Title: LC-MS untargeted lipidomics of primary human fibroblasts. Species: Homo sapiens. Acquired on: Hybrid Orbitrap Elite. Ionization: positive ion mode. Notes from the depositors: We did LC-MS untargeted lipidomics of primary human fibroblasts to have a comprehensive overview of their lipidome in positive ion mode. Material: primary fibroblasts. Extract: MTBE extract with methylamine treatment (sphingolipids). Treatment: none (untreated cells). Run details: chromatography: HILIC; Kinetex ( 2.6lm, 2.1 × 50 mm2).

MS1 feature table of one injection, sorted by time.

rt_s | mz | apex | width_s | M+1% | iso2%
236 | 304.300 | 4.0e3 | 6 | - | -
236 | 496.376 | 2.5e4 | 6 | 34 | -
236 | 416.232 | 8.5e3 | 24 | - | -
236 | 296.208 | 6.5e3 | 7 | - | -
236 | 309.063 | 5.9e3 | 12 | - | -
236 | 399.322 | 5.7e3 | 8 | - | -
236 | 405.359 | 5.2e3 | 6 | - | -
236 | 254.196 | 4.8e3 | 21 | - | -
236 | 438.379 | 4.3e3 | 6 | - | -
236 | 613.555 | 4.1e3 | 21 | - | -
237 | 667.479 | 8.3e3 | 10 | - | -
237 | 407.055 | 8.2e3 | 13 | - | -
237 | 450.341 | 7.9e3 | 19 | - | -
237 | 908.257 | 5.3e3 | 7 | - | -
237 | 280.926 | 5.1e3 | 6 | - | -
237 | 331.887 | 4.7e3 | 4 | - | -
238 | 298.310 | 1.7e4 | 17 | - | -
238 | 275.888 | 6.5e3 | 7 | - | -
238 | 369.125 | 5.9e3 | 11 | - | -
238 | 277.144 | 4.8e3 | 18 | - | -
239 | 477.368 | 1.1e4 | 12 | 43 | -
239 | 378.358 | 5.4e3 | 4 | - | -
239 | 610.577 | 4.1e3 | 11 | - | -
240 | 272.233 | 1.6e4 | 4 | - | -
240 | 494.360 | 9.9e3 | 6 | - | -
240 | 667.981 | 9.2e3 | 6 | - | -
240 | 261.217 | 8.8e3 | 4 | - | -
240 | 703.508 | 7.8e3 | 13 | - | -
240 | 303.884 | 7.7e3 | 8 | - | -
240 | 253.965 | 5.7e3 | 7 | - | -
240 | 407.206 | 4.8e3 | 14 | - | -
240 | 230.175 | 3.9e3 | 10 | - | -
241 | 316.259 | 1.5e4 | 6 | - | -
241 | 385.061 | 1.1e4 | 21 | - | -
241 | 318.279 | 8.5e3 | 7 | - | -
241 | 224.186 | 5.9e3 | 11 | - | -
241 | 269.234 | 1.7e4 | 3 | - | -
241 | 358.332 | 1.4e4 | 5 | 54 | -
241 | 715.657 | 9.7e3 | 8 | - | -
241 | 363.312 | 9.3e3 | 6 | - | -
241 | 350.280 | 8.6e3 | 5 | - | -
241 | 442.400 | 5.9e3 | 26 | - | -
241 | 581.277 | 5.6e3 | 6 | - | -
241 | 621.393 | 5.3e3 | 5 | - | -
241 | 384.296 | 5.2e3 | 9 | - | -
241 | 609.388 | 4.3e3 | 4 | - | -
241 | 556.441 | 3.7e3 | 5 | - | -
242 | 296.233 | 1.2e4 | 3 | - | -
242 | 430.389 | 5.0e3 | 4 | - | -
242 | 443.347 | 3.3e3 | 5 | - | -
242 | 200.184 | 2.4e3 | 8 | - | -
243 | 379.307 | 2.5e4 | 3 | - | -
243 | 314.916 | 7.8e3 | 21 | - | -
243 | 492.404 | 5.1e3 | 7 | - | -
243 | 386.327 | 4.1e3 | 8 | - | -
243 | 344.279 | 3.5e3 | 11 | - | -
244 | 1134.788 | 1.9e4 | 3 | - | -
244 | 309.937 | 1.7e4 | 16 | - | -
244 | 652.411 | 1.1e4 | 9 | - | -
244 | 704.010 | 1.0e4 | 6 | - | -
244 | 247.202 | 8.4e3 | 7 | - | -
244 | 283.213 | 8.0e3 | 4 | - | -
244 | 337.212 | 7.1e3 | 48 | - | -
244 | 381.322 | 7.0e3 | 10 | - | -
244 | 696.437 | 6.9e3 | 7 | - | -
244 | 689.492 | 6.1e3 | 7 | - | -
244 | 303.948 | 5.8e3 | 22 | - | -
245 | 277.201 | 6.0e3 | 13 | - | -
245 | 420.319 | 5.3e3 | 31 | - | -
245 | 400.350 | 5.1e3 | 10 | - | -
245 | 395.885 | 4.9e3 | 10 | - | -
245 | 286.238 | 4.9e3 | 17 | - | -
246 | 468.344 | 1.4e4 | 6 | - | -
246 | 366.897 | 1.0e4 | 12 | - | -
246 | 759.221 | 5.2e3 | 21 | - | -
246 | 296.905 | 4.9e3 | 12 | - | -
246 | 251.201 | 4.8e3 | 11 | - | -
246 | 244.155 | 4.5e3 | 7 | - | -
246 | 482.405 | 4.0e3 | 15 | - | -
246 | 387.058 | 1.2e4 | 12 | - | -
246 | 354.285 | 6.3e3 | 30 | - | -
246 | 689.993 | 6.2e3 | 8 | - | -
246 | 736.542 | 5.9e3 | 6 | - | -
246 | 371.327 | 5.4e3 | 8 | - | -
246 | 213.160 | 4.7e3 | 15 | - | -
246 | 346.032 | 4.0e3 | 18 | - | -
247 | 302.244 | 1.5e4 | 5 | - | -
247 | 201.160 | 1.1e4 | 6 | - | -
247 | 424.363 | 7.3e3 | 4 | - | -
247 | 363.172 | 6.0e3 | 12 | - | -
247 | 376.060 | 5.5e3 | 9 | - | -
247 | 760.219 | 5.3e3 | 7 | - | -
247 | 450.321 | 4.8e3 | 15 | - | -
247 | 722.526 | 4.5e3 | 6 | - | -
247 | 389.346 | 2.5e3 | 3 | - | -
248 | 1024.678 | 2.2e4 | 4 | - | -
248 | 239.195 | 1.1e4 | 4 | - | -
248 | 447.347 | 9.0e3 | 8 | - | -
248 | 296.207 | 8.1e3 | 5 | - | -
248 | 316.914 | 6.8e3 | 20 | - | -
248 | 344.295 | 6.3e3 | 7 | - | -
248 | 289.085 | 4.7e3 | 14 | - | -
248 | 393.291 | 4.1e3 | 5 | - | -
248 | 389.269 | 4.1e3 | 11 | - | -
248 | 295.227 | 3.7e3 | 9 | - | -
248 | 237.149 | 2.5e3 | 7 | - | -
249 | 250.954 | 1.2e4 | 15 | - | -
249 | 343.296 | 1.1e4 | 10 | - | -
249 | 723.514 | 4.7e3 | 11 | - | -
250 | 212.939 | 1.7e4 | 18 | - | -
250 | 262.921 | 9.4e3 | 11 | - | -
250 | 287.077 | 9.1e3 | 18 | - | -
250 | 314.916 | 8.8e3 | 5 | - | -
250 | 331.150 | 6.0e3 | 13 | - | -
250 | 523.854 | 5.8e3 | 24 | - | -
250 | 427.378 | 5.8e3 | 25 | - | -
250 | 644.494 | 5.2e3 | 8 | - | -
250 | 398.868 | 5.0e3 | 14 | - | -
250 | 310.231 | 4.3e3 | 7 | - | -
250 | 215.080 | 4.1e3 | 9 | - | -
250 | 312.238 | 3.7e3 | 4 | - | -
250 | 413.266 | 3.3e3 | 7 | - | -
250 | 290.916 | 1.1e4 | 9 | - | -
250 | 279.948 | 1.0e4 | 15 | - | -
250 | 725.521 | 9.3e3 | 4 | 96 | -
250 | 643.407 | 6.4e3 | 4 | - | -
250 | 224.186 | 6.4e3 | 6 | - | -
250 | 681.483 | 6.0e3 | 15 | - | -
251 | 344.035 | 6.9e3 | 18 | - | -
251 | 310.223 | 6.6e3 | 11 | - | -
251 | 455.348 | 6.6e3 | 5 | - | -
251 | 369.125 | 5.5e3 | 12 | - | -
251 | 314.269 | 5.3e3 | 7 | - | -
251 | 272.186 | 5.1e3 | 6 | - | -
251 | 205.086 | 4.7e3 | 6 | - | -
251 | 335.864 | 4.0e3 | 7 | - | -
251 | 288.955 | 3.8e3 | 9 | - | -
252 | 313.882 | 1.6e4 | 19 | - | -
252 | 365.291 | 1.4e4 | 2 | - | -
252 | 228.196 | 7.6e3 | 16 | - | -
252 | 811.496 | 7.2e3 | 6 | - | -
252 | 485.358 | 6.5e3 | 11 | - | -
252 | 330.909 | 6.4e3 | 21 | - | -
252 | 417.377 | 5.1e3 | 15 | - | -
252 | 332.999 | 4.8e3 | 12 | - | -
252 | 300.217 | 4.1e3 | 9 | - | -
252 | 294.243 | 4.0e3 | 7 | - | -
253 | 282.279 | 1.2e4 | 14 | - | -
253 | 296.295 | 9.5e3 | 30 | - | -
253 | 286.213 | 4.1e3 | 6 | - | -
253 | 329.193 | 3.9e3 | 16 | - | -
254 | 263.900 | 1.8e4 | 21 | - | -
254 | 258.218 | 1.6e4 | 4 | - | -
254 | 363.859 | 9.2e3 | 4 | - | -
254 | 327.898 | 7.4e3 | 4 | - | -
254 | 463.317 | 6.1e3 | 16 | - | -
254 | 350.326 | 6.0e3 | 22 | - | -
254 | 267.196 | 5.3e3 | 9 | - | -
254 | 200.176 | 5.3e3 | 5 | - | -
254 | 388.306 | 3.6e3 | 8 | - | -
254 | 253.216 | 3.5e3 | 7 | - | -
255 | 288.228 | 2.5e4 | 3 | - | -
255 | 269.205 | 2.2e4 | 22 | - | -
255 | 317.194 | 1.9e4 | 3 | - | -
255 | 389.251 | 1.7e4 | 4 | - | -
255 | 338.150 | 1.5e4 | 7 | - | -
255 | 373.220 | 1.5e4 | 7 | - | -
255 | 231.067 | 1.3e4 | 16 | - | -
255 | 311.129 | 1.2e4 | 14 | - | -
255 | 283.098 | 1.2e4 | 7 | - | -
255 | 401.066 | 1.2e4 | 11 | - | -
255 | 281.905 | 9.3e3 | 4 | - | -
255 | 303.892 | 8.6e3 | 9 | - | -
255 | 610.577 | 6.9e3 | 21 | - | -
255 | 400.072 | 6.5e3 | 11 | - | -
255 | 359.204 | 6.5e3 | 9 | - | -
255 | 347.183 | 6.3e3 | 5 | - | -
255 | 309.063 | 5.7e3 | 7 | - | -
255 | 261.131 | 5.7e3 | 7 | - | -
255 | 345.903 | 5.4e3 | 7 | - | -
255 | 233.065 | 4.9e3 | 8 | - | -
255 | 283.175 | 3.6e3 | 12 | - | -
255 | 331.887 | 1.9e4 | 7 | - | -
255 | 362.926 | 1.9e4 | 3 | - | -
255 | 285.882 | 1.9e4 | 7 | - | -
255 | 353.869 | 1.7e4 | 3 | - | -
255 | 217.105 | 1.4e4 | 7 | - | -
255 | 421.856 | 1.4e4 | 3 | - | -
255 | 288.922 | 1.3e4 | 4 | - | -
255 | 298.274 | 8.0e3 | 7 | - | -
255 | 399.874 | 7.8e3 | 4 | - | -
255 | 336.311 | 6.7e3 | 18 | - | -
255 | 431.846 | 5.5e3 | 4 | - | -
255 | 512.415 | 5.1e3 | 6 | - | -
256 | 280.264 | 1.6e4 | 48 | - | -
256 | 220.935 | 9.9e3 | 6 | - | -
256 | 381.864 | 8.2e3 | 6 | - | -
256 | 202.217 | 5.9e3 | 21 | - | -
256 | 307.864 | 5.9e3 | 3 | - | -
256 | 215.126 | 5.7e3 | 5 | - | -
257 | 449.337 | 1.9e4 | 34 | - | -
257 | 301.141 | 7.5e3 | 9 | - | -
257 | 450.321 | 7.4e3 | 30 | - | -
257 | 470.384 | 4.6e3 | 11 | - | -
257 | 425.362 | 4.0e3 | 7 | - | -
257 | 230.175 | 4.0e3 | 7 | - | -
257 | 284.331 | 3.6e3 | 6 | - | -
258 | 268.202 | 1.4e4 | 4 | - | -
259 | 280.926 | 6.1e3 | 7 | - | -
259 | 319.267 | 5.6e3 | 7 | - | -
259 | 314.916 | 5.1e3 | 12 | - | -
259 | 450.358 | 4.1e3 | 6 | - | -
260 | 201.142 | 1.9e4 | 20 | - | -
260 | 284.961 | 1.4e4 | 8 | - | -
260 | 206.242 | 1.3e4 | 26 | - | -
260 | 386.327 | 6.4e3 | 5 | - | -
260 | 220.206 | 5.0e3 | 6 | - | -
260 | 523.854 | 4.1e3 | 3 | - | -
260 | 349.201 | 4.0e3 | 13 | - | -
260 | 413.362 | 3.9e3 | 8 | - | -
261 | 224.176 | 1.4e4 | 6 | - | -
261 | 437.345 | 1.3e4 | 10 | - | -
261 | 279.948 | 6.0e3 | 17 | - | -
261 | 430.316 | 5.6e3 | 8 | - | -
261 | 358.940 | 5.0e3 | 12 | - | -
261 | 484.363 | 4.5e3 | 6 | - | -
261 | 344.280 | 4.3e3 | 9 | - | -
261 | 224.186 | 4.1e3 | 7 | - | -
261 | 304.176 | 3.9e3 | 7 | - | -
261 | 306.135 | 3.6e3 | 8 | - | -
262 | 309.227 | 2.3e4 | 40 | 26 | -
262 | 747.534 | 9.3e3 | 14 | 65 | -
262 | 223.108 | 8.3e3 | 8 | - | -
262 | 512.394 | 5.0e3 | 8 | - | -
262 | 222.149 | 4.9e3 | 13 | - | -
262 | 470.347 | 4.8e3 | 7 | - | -
262 | 252.181 | 4.4e3 | 20 | - | -
262 | 366.896 | 3.8e3 | 7 | - | -
262 | 236.149 | 2.4e3 | 7 | - | -
263 | 709.515 | 1.2e4 | 36 | - | -
263 | 288.955 | 5.5e3 | 7 | - | -
263 | 458.347 | 4.9e3 | 5 | - | -
263 | 338.254 | 3.5e3 | 10 | - | -
264 | 488.311 | 1.7e4 | 5 | - | -
264 | 212.939 | 1.7e4 | 9 | - | -
264 | 235.154 | 8.5e3 | 25 | - | -
264 | 303.948 | 6.7e3 | 13 | - | -
264 | 384.296 | 6.2e3 | 11 | - | -
264 | 332.280 | 5.0e3 | 12 | - | -
264 | 556.442 | 4.5e3 | 12 | - | -
264 | 356.192 | 3.9e3 | 6 | - | -
264 | 205.097 | 3.3e3 | 7 | - | -
264 | 303.884 | 7.6e3 | 11 | - | -
264 | 264.934 | 7.1e3 | 11 | - | -
264 | 209.138 | 6.4e3 | 14 | - | -
264 | 393.291 | 5.8e3 | 21 | - | -
264 | 248.237 | 5.7e3 | 9 | - | -
264 | 308.207 | 4.6e3 | 5 | - | -
264 | 613.555 | 4.3e3 | 20 | - | -
265 | 309.937 | 1.5e4 | 16 | - | -
265 | 363.293 | 1.1e4 | 28 | - | -
265 | 369.125 | 8.0e3 | 10 | - | -
265 | 279.232 | 6.5e3 | 5 | - | -
265 | 210.170 | 5.4e3 | 16 | - | -
265 | 907.259 | 5.4e3 | 11 | - | -
265 | 312.238 | 4.9e3 | 3 | - | -
265 | 301.060 | 4.4e3 | 12 | - | -
265 | 496.421 | 4.2e3 | 6 | - | -
265 | 332.006 | 3.5e3 | 11 | - | -
266 | 250.954 | 1.1e4 | 5 | - | -
266 | 486.295 | 9.6e3 | 3 | - | -
266 | 279.180 | 9.0e3 | 26 | - | -
266 | 294.243 | 4.1e3 | 5 | - | -
267 | 215.080 | 5.3e3 | 7 | - | -
267 | 378.358 | 4.3e3 | 7 | - | -
268 | 296.258 | 1.6e4 | 59 | - | -
268 | 363.859 | 8.1e3 | 8 | - | -
268 | 223.169 | 6.2e3 | 11 | - | -
268 | 452.394 | 6.1e3 | 7 | - | -
268 | 330.264 | 5.6e3 | 9 | - | -
268 | 244.191 | 5.2e3 | 7 | - | -
268 | 282.228 | 4.8e3 | 13 | - | -
268 | 215.127 | 3.9e3 | 13 | - | -
269 | 460.280 | 1.6e4 | 4 | - | -
269 | 477.368 | 7.0e3 | 11 | - | -
269 | 237.185 | 6.0e3 | 13 | - | -
269 | 267.196 | 5.4e3 | 9 | - | -
269 | 209.057 | 4.0e3 | 5 | - | -
269 | 367.877 | 1.1e4 | 4 | - | -
269 | 314.269 | 7.2e3 | 11 | - | -
269 | 833.240 | 6.4e3 | 23 | - | -
269 | 280.212 | 6.3e3 | 20 | - | -
269 | 298.274 | 5.9e3 | 15 | - | -
269 | 359.204 | 5.9e3 | 7 | - | -
269 | 251.201 | 3.9e3 | 5 | - | -
270 | 332.139 | 1.6e4 | 26 | - | -
270 | 251.000 | 1.2e4 | 15 | - | -
270 | 255.159 | 8.3e3 | 11 | - | -
270 | 350.874 | 6.8e3 | 7 | - | -
270 | 210.134 | 6.4e3 | 29 | - | -
270 | 340.916 | 5.9e3 | 10 | - | -
270 | 312.166 | 5.6e3 | 10 | - | -
270 | 300.217 | 5.4e3 | 5 | - | -
270 | 414.358 | 4.9e3 | 6 | - | -
270 | 432.885 | 4.4e3 | 6 | - | -
270 | 227.128 | 4.1e3 | 10 | - | -
271 | 436.342 | 2.5e4 | 22 | - | -
271 | 374.063 | 2.3e4 | 22 | - | -
271 | 277.910 | 2.2e4 | 5 | - | -
271 | 708.512 | 2.2e4 | 42 | - | -
271 | 217.107 | 1.7e4 | 39 | - | -
271 | 416.373 | 1.6e4 | 32 | 36 | -
271 | 254.160 | 1.4e4 | 3 | - | -
271 | 299.889 | 1.4e4 | 6 | - | -
271 | 240.181 | 1.3e4 | 51 | - | -
271 | 365.105 | 1.3e4 | 3 | - | -
271 | 340.212 | 1.0e4 | 11 | - | -
271 | 238.202 | 9.4e3 | 21 | - | -
271 | 372.311 | 8.3e3 | 20 | - | -
271 | 456.368 | 8.3e3 | 7 | - | -
271 | 345.895 | 7.9e3 | 6 | - | -
271 | 472.363 | 7.2e3 | 4 | - | -
271 | 374.290 | 6.0e3 | 16 | - | -
271 | 358.295 | 5.8e3 | 19 | - | -
271 | 400.097 | 5.4e3 | 11 | - | -
271 | 394.259 | 5.2e3 | 7 | - | -
271 | 304.107 | 3.9e3 | 5 | - | -
271 | 202.108 | 3.8e3 | 4 | - | -
272 | 287.078 | 1.8e4 | 26 | - | -
272 | 396.856 | 1.4e4 | 2 | - | -
272 | 223.988 | 1.3e4 | 6 | - | -
272 | 464.843 | 1.1e4 | 5 | - | -
272 | 376.060 | 8.7e3 | 7 | - | -
272 | 442.353 | 8.5e3 | 9 | - | -
272 | 512.394 | 8.1e3 | 7 | - | -
272 | 444.332 | 8.0e3 | 17 | - | -
272 | 409.888 | 7.4e3 | 10 | - | -
272 | 297.243 | 7.3e3 | 11 | - | -
272 | 346.032 | 6.8e3 | 46 | - | -
272 | 383.927 | 6.5e3 | 16 | - | -
272 | 386.327 | 6.1e3 | 38 | - | -
272 | 286.238 | 5.6e3 | 16 | - | -
272 | 528.390 | 5.3e3 | 7 | - | -
272 | 388.306 | 5.3e3 | 8 | - | -
272 | 369.895 | 3.9e3 | 5 | - | -
272 | 430.389 | 3.9e3 | 7 | - | -
272 | 364.296 | 3.4e3 | 11 | - | -
273 | 237.170 | 1.3e4 | 31 | - | -
273 | 428.337 | 9.4e3 | 12 | - | -
273 | 322.259 | 7.6e3 | 24 | - | -
273 | 400.350 | 6.6e3 | 12 | - | -
273 | 225.196 | 6.3e3 | 7 | - | -
273 | 416.337 | 5.7e3 | 9 | - | -
273 | 344.228 | 4.7e3 | 8 | - | -
273 | 239.164 | 4.7e3 | 11 | - | -
273 | 408.230 | 4.6e3 | 9 | - | -
274 | 286.958 | 1.2e4 | 17 | - | -
274 | 262.253 | 5.6e3 | 12 | - | -
274 | 284.207 | 5.6e3 | 16 | - | -
274 | 471.343 | 3.8e3 | 6 | - | -
274 | 310.223 | 7.6e3 | 20 | - | -
274 | 414.321 | 6.2e3 | 13 | - | -
274 | 310.231 | 6.1e3 | 13 | - | -
274 | 733.519 | 5.6e3 | 5 | 112 | -
274 | 400.306 | 4.1e3 | 6 | - | -
275 | 212.118 | 6.8e3 | 12 | - | -
275 | 400.342 | 6.2e3 | 21 | - | -
275 | 279.232 | 5.8e3 | 7 | - | -
275 | 309.063 | 5.6e3 | 4 | - | -
275 | 408.368 | 4.5e3 | 7 | - | -
276 | 275.111 | 9.8e3 | 5 | - | -
276 | 249.206 | 9.3e3 | 18 | - | -
276 | 364.890 | 7.2e3 | 13 | - | -
276 | 304.148 | 5.6e3 | 7 | - | -
276 | 209.138 | 5.1e3 | 5 | - | -
276 | 210.134 | 4.6e3 | 16 | - | -
276 | 438.379 | 4.3e3 | 9 | - | -
276 | 308.280 | 4.3e3 | 9 | - | -
277 | 298.186 | 1.3e4 | 7 | - | -
277 | 269.211 | 6.6e3 | 11 | - | -
277 | 326.378 | 6.0e3 | 20 | - | -
277 | 430.316 | 5.9e3 | 12 | - | -
277 | 324.275 | 5.5e3 | 9 | - | -
277 | 402.094 | 5.1e3 | 4 | - | -
277 | 760.219 | 4.7e3 | 15 | - | -
277 | 261.131 | 4.4e3 | 6 | - | -
277 | 396.332 | 4.2e3 | 6 | - | -
277 | 499.374 | 4.0e3 | 8 | - | -
278 | 217.107 | 1.5e4 | 7 | - | -
278 | 400.379 | 1.2e4 | 12 | - | -
278 | 268.212 | 7.5e3 | 14 | - | -
278 | 468.389 | 6.3e3 | 12 | - | -
278 | 416.301 | 6.2e3 | 23 | - | -
278 | 430.353 | 6.0e3 | 15 | - | -
278 | 472.363 | 5.8e3 | 13 | - | -
278 | 344.280 | 4.0e3 | 4 | - | -
278 | 296.243 | 1.1e4 | 12 | - | -
278 | 317.171 | 8.6e3 | 17 | - | -
278 | 338.342 | 6.5e3 | 28 | - | -
278 | 249.170 | 6.2e3 | 9 | - | -
